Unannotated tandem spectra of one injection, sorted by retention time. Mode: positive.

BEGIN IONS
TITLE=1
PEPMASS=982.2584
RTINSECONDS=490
223.0638 13
266.9989 16
281.0506 51
297.0846 11
341.0159 62
355.0720 151
371.1002 185
415.0399 14
429.0898 83
445.1216 134
503.0998 8
503.1209 6
519.1448 27
521.1325 7
593.1610 10
595.1501 10
982.2564 999
END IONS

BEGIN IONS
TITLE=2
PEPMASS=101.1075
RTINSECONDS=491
54.0439 22
55.0568 22
55.0611 32
56.0607 65
59.0629 264
59.0716 128
60.0445 29
60.0548 12
84.0884 89
101.1091 999
END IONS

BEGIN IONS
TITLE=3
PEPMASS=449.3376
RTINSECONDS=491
59.0632 500
391.2105 50
410.3330 152
449.3406 999
END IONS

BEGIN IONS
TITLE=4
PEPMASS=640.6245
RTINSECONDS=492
236.2463 16
265.2483 26
272.2582 55
282.2760 35
318.2946 14
318.3135 9
339.2905 46
340.2958 100
341.2852 14
341.3034 56
341.3172 24
603.5283 13
604.5256 19
604.5967 32
604.6193 6
605.5433 451
605.5879 6
622.6183 327
623.3098 13
640.6194 999
END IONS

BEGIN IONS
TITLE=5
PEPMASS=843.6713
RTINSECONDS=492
184.0721 999
185.0753 163
186.0795 52
632.6224 36
654.6035 82
778.6175 70
785.5541 68
785.5833 354
785.6495 50
825.7072 87
837.6881 116
838.6735 31
840.9897 31
END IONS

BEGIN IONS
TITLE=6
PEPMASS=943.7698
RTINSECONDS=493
59.0635 14
184.0685 17
601.3820 14
631.5099 13
755.5408 10
815.6978 40
842.6299 10
883.6035 21
913.6362 5
913.6831 16
925.7086 11
926.6487 53
926.6901 16
940.7499 5
943.7624 999
END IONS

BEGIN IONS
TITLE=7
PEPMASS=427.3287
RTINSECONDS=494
82.0633 13
93.0697 17
118.9231 12
136.9311 8
162.9464 131
166.0637 18
180.9625 14
184.0734 19
222.0139 31
222.0391 5
264.2599 17
264.2747 92
404.3177 28
418.3207 234
427.3279 999
END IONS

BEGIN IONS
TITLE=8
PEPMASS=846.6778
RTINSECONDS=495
124.9993 20
184.0735 283
185.0794 19
577.5089 27
637.3987 66
641.5640 18
665.6343 18
666.6525 27
759.5583 27
759.5845 21
779.6176 33
787.5356 20
787.5634 105
787.6317 33
788.6154 999
788.6755 105
788.7120 20
803.5364 20
832.0840 20
837.6721 63
837.6874 22
838.6902 42
END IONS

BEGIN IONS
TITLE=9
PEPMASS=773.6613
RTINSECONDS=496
184.0718 359
185.0798 15
264.2675 60
392.3839 21
614.6261 288
632.6357 999
712.6011 50
755.6384 186
755.6674 63
END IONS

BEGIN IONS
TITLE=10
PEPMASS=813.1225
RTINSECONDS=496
184.0736 52
252.2680 29
264.2682 317
282.2784 47
368.3916 14
602.6245 38
614.6204 157
616.6446 24
632.6342 470
633.6375 31
650.6467 45
787.6822 10
792.1627 10
794.6844 999
795.6930 90
809.6486 10
END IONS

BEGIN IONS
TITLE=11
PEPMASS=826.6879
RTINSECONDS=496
124.9996 11
184.0734 351
632.6418 20
654.6195 150
767.6052 28
768.5787 11
778.6116 281
779.6012 12
797.1222 14
797.1381 12
815.7015 999
816.7062 48
END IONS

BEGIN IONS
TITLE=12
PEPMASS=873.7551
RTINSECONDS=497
184.0730 152
786.5991 21
814.5791 14
815.7016 999
873.7476 211
END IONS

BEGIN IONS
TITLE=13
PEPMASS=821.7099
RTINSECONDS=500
184.0717 9
608.6254 8
614.6147 7
632.6147 6
638.5863 21
638.6439 68
744.6238 5
762.6364 213
763.6080 13
786.6620 6
805.5412 9
821.7062 999
END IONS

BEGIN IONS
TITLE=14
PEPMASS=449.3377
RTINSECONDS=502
59.0627 488
311.0031 20
410.3083 23
410.3469 35
419.3371 119
449.3428 999
END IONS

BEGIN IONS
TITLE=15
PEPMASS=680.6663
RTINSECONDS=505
59.0631 140
263.2382 18
369.3550 30
379.2850 16
381.3002 150
383.3167 248
407.3162 186
409.3338 57
435.3462 81
437.3571 12
463.3830 54
495.2649 33
519.4413 27
547.4719 72
551.3279 36
575.5038 225
603.5382 35
604.5969 22
607.3928 62
663.4549 208
663.5709 14
680.6653 999
END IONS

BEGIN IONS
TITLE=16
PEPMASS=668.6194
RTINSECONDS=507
236.2391 61
265.2654 27
339.2925 238
340.2897 35
341.2945 40
368.3191 35
369.3007 44
369.3326 233
369.3496 61
383.3201 19
451.3898 61
465.3815 21
479.4106 66
481.4158 16
604.6072 65
605.5672 47
605.6078 187
622.6215 36
623.6231 84
633.5756 999
651.5961 55
668.6153 964
END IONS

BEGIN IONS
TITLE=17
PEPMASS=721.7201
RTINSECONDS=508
59.0621 105
184.0762 57
224.2327 35
236.2375 150
254.2435 30
264.2606 25
264.2718 34
282.2849 24
321.2032 34
369.3547 54
377.2272 26
451.2155 27
579.5380 23
580.5419 199
586.6014 64
604.5998 999
622.5941 81
622.6230 188
630.6215 138
648.6277 47
661.5055 100
721.7122 333
END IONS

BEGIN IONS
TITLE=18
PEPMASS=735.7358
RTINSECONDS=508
59.0645 19
88.1127 259
184.0739 42
185.0740 9
262.2454 11
262.2557 7
264.2655 16
278.2767 7
282.2786 45
339.2852 37
612.6122 20
612.6420 8
618.6124 40
630.6182 192
636.6335 65
648.6268 88
700.5290 20
717.5269 6
718.5153 11
718.5391 34
733.3625 13
735.7288 999
END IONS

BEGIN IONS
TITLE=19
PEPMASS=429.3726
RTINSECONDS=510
88.1099 12
88.1175 12
89.1147 6
102.1262 19
103.1292 13
119.0878 41
163.1095 143
165.0904 150
177.0922 55
191.1007 26
201.1241 18
205.1134 27
309.0472 22
317.2368 23
429.3691 999
END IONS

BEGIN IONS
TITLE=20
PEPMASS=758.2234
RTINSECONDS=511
73.0488 6
147.0669 22
184.0736 67
207.0318 15
221.0865 36
266.9990 18
281.0523 148
282.2749 8
324.9734 7
326.9761 13
341.0191 78
355.0714 51
369.1189 9
415.0375 61
429.0895 94
475.0017 8
503.1078 123
519.1424 7
673.5680 8
741.2073 6
741.5258 9
758.2196 999
END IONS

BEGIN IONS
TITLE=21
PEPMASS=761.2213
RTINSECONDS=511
184.0720 48
221.0840 25
222.0832 14
281.0539 69
282.0471 69
283.0574 22
284.0510 34
342.0171 17
343.0119 22
344.0194 14
357.0804 23
372.1078 32
418.0314 34
429.1042 15
430.0924 19
431.0832 50
432.0881 46
505.0779 13
505.1017 17
506.1053 111
701.5324 15
761.2209 999
END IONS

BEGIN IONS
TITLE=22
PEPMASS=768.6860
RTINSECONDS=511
88.1131 145
146.9839 35
163.1472 28
184.0739 458
269.2260 78
282.2768 55
283.2748 25
310.3109 999
361.2727 653
389.3021 29
579.5380 101
627.4983 55
627.5352 182
669.6615 132
709.5102 58
709.5358 29
750.5449 140
750.5781 60
END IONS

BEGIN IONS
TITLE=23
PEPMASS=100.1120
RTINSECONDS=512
53.0044 12
53.0418 39
55.0573 999
58.0676 15
83.0874 750
100.1143 925
END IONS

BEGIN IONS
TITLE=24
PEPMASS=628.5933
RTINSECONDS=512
81.0689 11
95.0865 11
133.0943 6
267.2666 22
285.2930 11
313.2809 44
327.2914 134
341.3053 166
342.3201 22
355.3235 54
369.3550 13
383.3214 24
509.3423 8
546.3556 8
593.5522 529
611.5479 16
611.5704 12
628.5995 999
END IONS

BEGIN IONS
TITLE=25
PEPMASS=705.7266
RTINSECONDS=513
74.1001 98
184.0735 265
185.0762 50
186.0765 30
266.2809 77
266.2981 24
284.2986 37
337.2325 40
340.3638 94
369.3553 161
453.2134 31
579.3382 35
579.3711 26
588.6058 200
606.6197 999
632.6370 110
647.6193 111
688.5984 57
705.7280 175
END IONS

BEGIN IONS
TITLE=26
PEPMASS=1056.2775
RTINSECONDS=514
223.0621 10
267.0011 12
281.0522 36
297.0909 8
341.0170 41
355.0702 129
371.1009 150
415.0352 8
429.0899 71
445.1236 96
503.1063 15
519.1371 25
1052.8633 5
1056.2791 999
END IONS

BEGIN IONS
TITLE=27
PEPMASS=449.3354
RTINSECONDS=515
59.0619 596
354.9346 66
366.2162 17
449.3361 999
END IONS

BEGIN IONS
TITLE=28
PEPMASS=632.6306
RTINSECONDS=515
111.1141 9
263.2605 6
264.2604 8
266.2868 125
268.3029 14
284.2883 20
366.3742 22
597.5621 6
614.6196 250
632.6335 999
END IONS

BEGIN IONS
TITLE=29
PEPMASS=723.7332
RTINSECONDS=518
88.1134 311
161.1344 9
250.2526 7
264.2689 40
282.2800 6
301.2177 8
319.2271 10
320.2324 10
337.2415 7
369.3528 171
370.3568 189
588.6080 7
600.6085 21
608.5723 12
618.6209 232
624.6334 47
636.6335 92
670.5639 7
688.5730 27
706.5084 14
706.5836 15
723.7366 999
END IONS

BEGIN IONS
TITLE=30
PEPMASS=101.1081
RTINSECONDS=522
54.0478 12
55.0549 24
56.0606 48
59.0631 310
60.0469 50
60.0885 8
83.0479 10
83.0910 15
84.0910 149
101.1090 999
END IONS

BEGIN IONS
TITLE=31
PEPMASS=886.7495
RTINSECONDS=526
259.2072 31
261.2217 11
569.4602 20
571.4724 56
573.4916 47
575.5053 85
589.4798 16
595.4727 104
597.4843 23
597.5098 10
599.5096 10
601.5008 10
833.7134 27
851.7138 999
868.7445 18
886.7438 639
END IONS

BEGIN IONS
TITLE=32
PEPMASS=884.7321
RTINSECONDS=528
184.0733 13
521.4583 12
523.4654 12
547.4699 39
549.4822 63
573.4846 42
575.5049 16
585.4568 28
587.4648 179
589.4852 51
593.4647 13
597.4933 16
599.5002 94
601.5151 52
611.4705 18
613.4706 20
613.4939 22
796.6205 13
849.6938 217
866.7228 11
867.7019 134
884.7296 999
END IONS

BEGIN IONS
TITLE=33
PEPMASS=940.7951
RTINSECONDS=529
261.2209 5
577.5248 9
595.4673 17
597.4834 27
599.4957 15
601.5226 14
623.5098 9
853.6965 13
877.7354 131
905.7488 57
922.7680 6
922.7927 18
940.7896 999
END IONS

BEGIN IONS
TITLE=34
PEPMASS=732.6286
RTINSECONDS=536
88.1120 12
88.1227 7
161.1316 7
175.1470 13
184.0731 127
215.1847 10
301.2172 10
339.2939 11
367.3325 9
369.3505 246
461.3581 8
493.4421 11
547.3368 7
549.4849 49
669.5751 7
672.5902 29
674.6448 12
714.5966 18
714.6336 10
715.5799 10
715.6187 13
732.6232 999
END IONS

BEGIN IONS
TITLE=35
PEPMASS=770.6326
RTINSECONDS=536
161.1342 82
184.0706 671
310.3038 81
339.3336 68
473.3547 140
497.3910 82
499.3763 257
525.3919 106
525.4108 127
547.4681 999
565.2476 88
628.5483 69
629.5182 69
629.5554 116
663.3680 95
685.5545 451
688.6443 218
705.4571 294
708.6207 98
710.3670 74
735.6301 75
753.4933 266
END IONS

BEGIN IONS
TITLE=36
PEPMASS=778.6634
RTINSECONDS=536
88.1130 46
100.1115 21
193.0174 28
221.0476 84
237.0454 17
461.2945 34
473.3297 139
489.3346 13
495.4421 14
523.4740 21
547.4849 23
549.4888 24
575.4962 25
577.5377 15
713.5829 31
725.6022 23
725.6355 15
731.5862 27
743.6202 427
760.6495 28
761.6306 49
778.6686 999
END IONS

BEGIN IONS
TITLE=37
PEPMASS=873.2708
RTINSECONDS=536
59.0625 65
184.0667 15
184.0760 88
786.5855 51
786.6073 20
786.6508 41
837.6982 11
855.7050 53
855.7375 85
873.2659 999
END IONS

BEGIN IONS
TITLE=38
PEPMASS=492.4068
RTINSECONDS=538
60.0834 32
88.1112 25
101.1076 24
102.1281 999
103.1310 13
149.0263 16
251.0318 11
251.0557 71
307.1031 35
307.1151 35
325.2178 12
363.1696 190
391.2987 26
409.1899 20
411.0850 20
411.1059 27
419.2265 60
419.2473 68
475.3028 161
492.4060 649
END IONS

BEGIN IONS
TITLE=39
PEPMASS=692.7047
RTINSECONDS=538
59.0635 71
184.0732 29
233.1949 22
236.0513 11
264.1810 42
291.1059 23
339.2982 26
347.1662 10
347.1772 17
348.1808 13
369.3480 53
369.3604 7
393.3563 14
403.2411 14
404.2528 18
601.5004 37
634.6407 9
657.5687 46
657.5979 50
674.6730 65
675.6738 37
692.7047 999
END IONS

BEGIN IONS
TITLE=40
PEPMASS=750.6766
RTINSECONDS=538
88.0778 31
88.0867 25
88.1128 999
369.3482 38
432.3500 165
685.5364 26
690.6105 39
709.3782 856
715.6229 33
748.1559 31
748.2498 27
END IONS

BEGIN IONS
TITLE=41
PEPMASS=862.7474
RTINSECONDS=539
261.2227 23
545.4575 23
547.4717 58
549.4863 109
551.5048 49
563.4628 46
564.4694 37
565.4748 51
571.4689 130
573.4800 29
575.5047 73
576.5093 33
577.5148 44
589.4745 38
591.4965 31
599.5009 36
601.5198 33
617.5243 29
809.6931 48
827.7131 729
845.7227 68
862.7433 999
END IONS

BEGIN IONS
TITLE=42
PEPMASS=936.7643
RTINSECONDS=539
283.2049 9
309.2214 29
337.2751 12
339.2938 8
573.4851 16
575.5026 428
597.4901 10
599.5031 75
601.5182 60
615.5008 27
619.4759 36
621.4902 49
623.5019 23
625.5148 8
639.4923 16
645.4844 32
878.7021 15
901.7272 489
918.7433 16
919.7449 32
933.7589 11
936.7547 999
END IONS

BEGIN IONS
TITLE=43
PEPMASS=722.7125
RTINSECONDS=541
59.0635 199
369.3501 97
423.3516 108
425.3647 399
435.3524 39
437.3636 56
449.3624 164
451.3741 42
463.3782 145
477.3915 64
505.4252 48
521.4578 52
533.4526 30
535.4758 38
547.4718 42
561.4887 140
575.5042 192
579.5403 33
589.5220 45
607.5707 79
704.6904 74
722.7122 999
END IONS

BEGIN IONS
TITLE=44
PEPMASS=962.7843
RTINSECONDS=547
225.1664 7
267.2101 12
285.2190 11
309.2202 24
339.2876 24
599.5043 52
601.5177 232
603.5314 12
615.4901 12
617.5054 11
621.4891 13
623.5068 45
625.5197 64
627.5263 17
645.4870 46
647.5043 31
665.5128 7
909.7253 10
927.7416 493
944.7728 11
945.7573 26
962.7703 999
END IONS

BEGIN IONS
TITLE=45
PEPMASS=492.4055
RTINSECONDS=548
60.0846 27
88.1082 13
100.1134 43
101.1076 24
101.1184 51
102.1285 999
175.1102 12
251.0427 45
251.0539 15
307.1079 102
363.1731 239
397.0862 38
411.0919 67
419.2229 77
475.2983 217
492.4106 623
END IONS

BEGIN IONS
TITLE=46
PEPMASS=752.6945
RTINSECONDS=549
74.0978 14
88.0760 24
88.1134 169
361.2758 16
365.1548 10
369.3488 18
392.2903 17
611.5486 18
735.5746 6
752.6841 999
END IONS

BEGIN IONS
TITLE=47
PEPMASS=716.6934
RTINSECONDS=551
59.0631 244
282.2713 7
337.2721 7
575.5116 6
609.2734 5
639.6158 8
699.5905 12
716.6944 999
END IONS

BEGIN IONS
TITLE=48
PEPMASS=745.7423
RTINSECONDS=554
88.0782 95
88.1124 398
184.0744 226
301.2272 41
369.3471 80
370.3568 114
465.3929 38
467.4062 51
467.4255 26
517.4172 27
545.4543 21
601.5248 15
604.5320 219
604.5871 29
663.5760 138
687.5693 699
687.6154 31
727.6290 48
745.7381 999
END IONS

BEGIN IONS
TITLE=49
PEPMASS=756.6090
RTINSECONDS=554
100.1127 5
184.0741 49
337.2453 135
360.3549 10
369.3502 12
397.3024 29
398.2939 7
416.2965 6
636.5328 17
644.5447 7
687.5651 14
696.5864 220
697.5085 7
739.6271 9
756.6058 999
END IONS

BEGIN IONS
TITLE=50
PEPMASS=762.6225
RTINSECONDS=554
184.0740 80
245.2289 19
261.2240 30
263.2364 39
463.3797 648
465.3960 999
467.4094 228
489.3954 178
491.4114 289
493.4339 31
517.4260 253
519.4392 101
545.4572 317
547.4746 137
573.4893 274
575.5051 172
601.5199 633
680.6253 136
727.6274 41
745.6368 183
END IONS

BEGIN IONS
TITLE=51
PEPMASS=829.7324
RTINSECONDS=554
184.0732 999
243.2119 155
261.2181 65
261.2308 196
313.2730 187
499.4577 101
501.3911 90
529.3968 93
549.4000 142
551.5048 942
573.4870 999
646.4967 179
742.5973 247
769.5470 392
770.4972 140
811.7015 201
811.7319 142
812.6577 402
812.6920 86
END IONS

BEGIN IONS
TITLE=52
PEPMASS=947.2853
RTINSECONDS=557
59.0626 36
601.5242 7
603.5300 6
664.4913 12
883.7718 22
929.7561 12
947.2842 999
END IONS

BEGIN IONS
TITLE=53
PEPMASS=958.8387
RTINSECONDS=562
88.1129 43
337.2705 6
605.5463 17
613.4808 15
623.5072 9
637.4771 6
639.4879 7
647.4985 121
649.5004 12
649.5240 18
821.4606 9
923.7422 7
941.6516 5
941.6979 8
941.7363 12
941.7692 5
955.7479 8
958.8346 999
END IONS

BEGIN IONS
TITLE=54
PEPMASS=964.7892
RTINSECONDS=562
213.1591 10
267.2079 12
291.2066 10
309.2232 36
339.2901 17
341.3038 16
601.5264 39
603.5302 336
619.4728 52
619.5271 13
625.5153 24
627.5343 44
645.4900 49
647.5022 45
649.5219 14
665.4992 14
673.5167 12
929.7560 453
947.7175 13
947.7706 35
947.8041 45
964.7834 999
END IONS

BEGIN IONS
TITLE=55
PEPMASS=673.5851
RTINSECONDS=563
147.1185 118
161.1382 53
175.1563 55
233.2321 42
257.2238 89
259.2321 22
305.2494 261
367.3343 319
369.3499 999
561.4609 33
673.5831 612
END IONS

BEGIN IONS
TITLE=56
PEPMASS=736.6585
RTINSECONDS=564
74.0990 137
179.0010 198
369.3505 57
431.2818 380
437.3611 194
439.3825 220
463.3806 380
465.3935 93
491.4068 49
519.4411 107
523.4635 79
551.5049 492
575.4953 101
577.5211 103
611.2509 76
683.5696 144
685.5329 48
701.5772 999
701.6414 94
718.5900 59
719.5668 110
719.6241 49
END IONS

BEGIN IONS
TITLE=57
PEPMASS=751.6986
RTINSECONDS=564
88.1132 483
89.1163 69
151.0732 69
191.1065 91
451.3666 84
452.3806 205
453.3951 85
454.3932 58
463.3827 79
477.3922 203
478.3977 270
479.4111 129
480.4125 121
494.4333 158
505.4245 70
506.4222 97
522.4620 130
536.4766 99
549.4863 439
550.4941 999
564.5008 116
578.5206 76
END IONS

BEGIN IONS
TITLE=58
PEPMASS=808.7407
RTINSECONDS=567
88.0775 17
88.1133 275
184.0732 63
493.4228 6
495.4312 7
495.4468 7
505.2874 6
521.4566 32
523.4717 10
535.4373 19
549.4862 111
551.4985 13
577.5159 499
603.5375 9
625.5197 37
749.5006 49
750.6520 10
773.6143 6
773.6553 7
791.6771 18
806.1296 7
808.7324 999
END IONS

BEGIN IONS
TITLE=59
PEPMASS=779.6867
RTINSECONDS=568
59.0631 67
221.0474 42
222.0497 29
462.3004 9
473.3317 31
474.3331 77
490.3286 11
523.3846 12
551.5052 24
573.4752 13
577.5067 9
578.5222 13
580.5400 11
714.5778 12
719.4642 10
726.6125 45
742.2393 9
743.4706 10
743.6275 9
744.6232 320
762.6404 32
779.6803 999
END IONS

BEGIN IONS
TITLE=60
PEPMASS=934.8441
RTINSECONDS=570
88.1135 289
339.2943 119
599.5009 68
613.4771 174
615.5049 46
621.4830 63
623.5038 999
625.5207 755
633.5085 63
635.4994 52
647.5007 102
649.5206 95
650.5220 48
770.6271 83
857.7087 44
917.7305 548
END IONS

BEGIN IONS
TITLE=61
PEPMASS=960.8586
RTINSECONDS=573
88.1132 53
339.2890 5
599.5089 5
613.4653 7
613.4877 11
615.4953 12
623.5016 13
625.5196 38
639.4925 11
647.5080 30
649.5169 127
651.5306 12
796.6425 14
900.7357 11
925.7841 30
943.7459 76
960.8447 999
END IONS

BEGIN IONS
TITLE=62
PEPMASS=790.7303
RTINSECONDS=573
245.2259 14
261.2213 20
263.2375 46
265.2538 17
337.2762 14
339.2886 15
491.4095 740
493.4249 999
495.4408 194
517.4253 266
519.4410 396
521.4565 71
545.4565 341
547.4724 203
549.4900 18
573.4875 477
575.5035 243
601.5186 665
603.5339 58
755.6533 56
773.6658 256
788.1693 24
END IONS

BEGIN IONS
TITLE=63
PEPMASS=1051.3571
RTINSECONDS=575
88.1128 397
89.1158 114
1051.3680 999
END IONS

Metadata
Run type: pooled QC
Method: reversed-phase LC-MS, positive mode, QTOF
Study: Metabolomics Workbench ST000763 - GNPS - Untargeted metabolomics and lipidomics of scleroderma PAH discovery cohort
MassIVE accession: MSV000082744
